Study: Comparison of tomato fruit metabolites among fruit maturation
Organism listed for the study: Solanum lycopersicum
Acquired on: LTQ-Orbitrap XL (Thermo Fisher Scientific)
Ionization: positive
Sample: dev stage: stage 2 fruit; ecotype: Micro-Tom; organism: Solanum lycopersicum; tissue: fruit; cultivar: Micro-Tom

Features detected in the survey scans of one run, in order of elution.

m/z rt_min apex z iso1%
245.092 15.43 1.3e5 1 15
130.065 15.43 4.5e4 - -
313.079 15.43 4.4e4 - -
273.087 15.46 3.3e5 1 15
308.124 15.46 1.9e5 1 15
581.188 15.46 9.0e4 1 28
193.525 15.46 4.6e4 - -
361.061 15.46 4.3e4 - -
103.095 15.48 9.2e4 - -
303.050 15.51 1.2e5 - -
295.092 15.51 5.4e4 - -
630.277 15.51 4.7e4 - -
443.185 15.51 4.5e4 - -
291.104 15.51 4.0e4 - -
435.128 15.54 6.9e4 1 22
730.292 15.57 1.4e5 1 31
198.097 15.57 1.3e5 - -
204.087 15.57 1.3e5 - -
760.302 15.59 6.5e4 1 40
684.186 15.59 3.9e4 - -
452.249 15.59 3.8e4 - -
163.133 15.62 1.1e5 - -
455.191 15.62 8.2e4 1 26
207.138 15.62 7.6e4 - -
500.249 15.62 5.5e4 - -
615.192 15.62 4.3e4 - -
320.186 15.65 1.8e5 1 18
414.233 15.65 1.3e5 1 17
338.196 15.65 8.3e4 - -
520.333 15.65 5.3e4 1 25
195.088 15.68 2.8e5 - -
193.122 15.68 4.7e4 - -
352.233 15.68 4.3e4 - -
373.186 15.68 3.9e4 - -
642.149 15.71 2.0e5 1 28
598.271 15.71 1.5e5 1 27
364.197 15.71 1.3e5 1 15
167.107 15.71 6.1e4 - -
153.018 15.74 1.2e5 - -
347.170 15.74 5.2e4 - -
329.160 15.74 4.6e4 - -
163.060 15.77 2.3e5 - -
198.097 15.77 1.6e5 - -
399.140 15.77 1.6e5 1 16
230.102 15.77 1.5e5 1 11
180.087 15.77 1.3e5 - -
371.206 15.77 1.0e5 - -
185.117 15.77 5.6e4 - -
209.154 15.77 4.1e4 - -
122.027 15.82 2.5e5 - -
394.104 15.82 4.1e4 - -
605.270 15.82 3.9e4 - -
195.088 15.85 2.5e5 - -
153.018 15.85 1.7e5 - -
787.184 15.85 6.2e4 - -
464.249 15.90 3.8e4 - -
518.217 15.93 4.3e4 - -
495.233 15.93 3.8e4 - -
204.087 15.96 1.3e5 - -
424.218 15.96 7.9e4 1 24
245.138 15.96 7.4e4 - -
161.044 15.96 5.6e4 - -
642.277 15.96 4.0e4 - -
198.097 15.98 1.2e5 - -
540.244 15.98 1.2e5 1 26
219.102 15.98 8.5e4 - -
261.171 15.98 7.9e4 - -
523.217 15.98 5.7e4 - -
237.112 15.98 5.0e4 - -
492.186 16.02 8.6e4 1 22
661.176 16.02 7.0e4 1 26
312.123 16.02 5.1e4 - -
894.151 16.02 4.1e4 1 69
158.003 16.05 2.2e5 - -
596.291 16.05 7.1e4 1 31
434.202 16.08 8.2e4 1 25
319.139 16.08 6.8e4 - -
348.274 16.08 4.3e4 - -
198.687 16.08 3.8e4 - -
451.117 16.11 1.2e5 1 22
413.217 16.11 9.7e4 1 19
584.234 16.11 4.9e4 - -
430.243 16.11 4.6e4 - -
380.191 16.11 4.3e4 - -
233.154 16.11 4.0e4 - -
841.240 16.15 2.7e5 1 38
180.087 16.15 1.3e5 - -
198.097 16.18 1.4e5 - -
238.071 16.18 8.2e4 - -
360.108 16.18 4.4e4 - -
279.988 16.18 4.1e4 - -
230.102 16.21 1.7e5 - -
251.034 16.21 5.4e4 - -
146.053 16.21 4.2e4 - -
163.060 16.24 2.2e5 - -
468.244 16.24 5.9e4 - -
130.526 16.24 5.6e4 - -
385.092 16.24 4.3e4 - -
414.045 16.24 3.9e4 - -
414.233 16.27 2.5e5 1 13
550.177 16.27 7.3e4 1 26
240.159 16.27 5.2e4 - -
432.186 16.27 4.0e4 - -
191.183 16.30 6.1e4 - -
195.088 16.33 2.6e5 - -
182.985 16.33 1.2e5 - -
462.176 16.37 8.4e4 1 23
738.282 16.37 5.9e4 - -
468.205 16.37 4.3e4 1 25
198.688 16.37 3.8e4 - -
566.244 16.40 1.0e5 1 26
661.176 16.40 7.5e4 1 36
352.175 16.40 7.2e4 - -
194.081 16.43 7.5e4 - -
201.112 16.43 4.7e4 - -
163.060 16.46 2.1e5 - -
130.050 16.46 1.2e5 - -
380.191 16.46 6.8e4 - -
622.307 16.46 6.1e4 2 41
702.297 16.46 5.4e4 - -
198.691 16.46 3.9e4 - -
451.123 16.49 3.3e5 1 23
230.102 16.49 1.7e5 1 12
689.335 16.49 1.2e5 1 31
289.071 16.49 1.1e5 1 14
254.102 16.49 4.6e4 - -
235.186 16.49 4.1e4 - -
506.223 16.52 2.9e5 1 22
446.181 16.52 2.1e5 1 22
251.034 16.52 4.7e4 - -
200.044 16.52 4.1e4 - -
198.097 16.55 1.2e5 - -
180.087 16.55 9.8e4 - -
303.050 16.58 2.0e5 1 20
204.087 16.58 1.4e5 - -
435.128 16.58 7.9e4 1 25
465.103 16.58 6.5e4 - -
391.078 16.58 6.5e4 2 33
765.185 16.58 5.4e4 - -
597.181 16.60 2.5e5 1 23
399.065 16.60 4.7e4 - -
481.110 16.60 4.1e4 2 48
400.244 16.63 1.0e5 1 21
269.199 16.63 6.7e4 - -
564.359 16.63 4.5e4 - -
250.191 16.66 1.3e5 1 15
557.132 16.66 5.3e4 1 26
268.194 16.66 5.0e4 - -
229.122 16.68 4.8e4 - -
371.206 16.71 2.3e5 1 21
550.286 16.71 1.1e5 1 36
209.154 16.71 8.0e4 - -
472.254 16.71 8.0e4 1 27
149.140 16.71 7.6e4 - -
191.143 16.71 4.3e4 - -
113.964 16.71 4.0e4 - -
296.270 16.74 2.0e5 1 17
140.125 16.74 1.0e5 - -
146.165 16.74 7.3e4 - -
449.178 16.74 5.6e4 1 26
148.638 16.77 3.4e5 - -
303.090 16.77 1.4e5 1 19
426.233 16.77 4.4e4 - -
151.112 16.79 9.0e4 - -
540.244 16.79 6.3e4 - -
198.686 16.79 3.8e4 - -
198.097 16.82 1.2e5 - -
180.087 16.82 1.0e5 - -
574.307 16.82 5.2e4 - -
348.186 16.84 2.7e5 2 44
273.076 16.86 9.3e4 1 16
254.102 16.86 4.5e4 - -
223.118 16.86 4.1e4 - -
348.274 16.89 7.2e4 - -
533.775 16.89 6.7e4 2 54
150.020 16.89 3.8e4 - -
295.102 16.92 2.5e5 1 12
457.155 16.92 2.0e5 1 19
1228.596 16.92 2.0e5 1 66
610.395 16.92 2.0e5 1 36
325.113 16.92 1.2e5 1 13
302.232 16.92 6.9e4 - -
641.258 16.92 5.3e4 2 101
614.801 16.92 5.2e4 2 65
636.784 16.92 4.9e4 2 49
625.792 16.92 4.2e4 2 42
602.244 16.92 4.0e4 - -
538.228 16.95 3.4e5 1 28
503.191 16.95 1.5e5 1 23
679.187 16.95 1.1e5 1 33
287.055 16.98 3.2e5 1 17
304.248 16.98 2.2e5 1 17
449.108 16.98 1.1e5 1 16
149.646 17.01 5.5e4 - -
1160.403 17.04 6.4e4 1 55
542.288 17.08 7.3e4 2 67
272.186 17.08 5.5e4 - -
1066.543 17.08 4.4e4 - -
592.384 17.08 4.3e4 - -
434.238 17.11 1.1e5 1 19
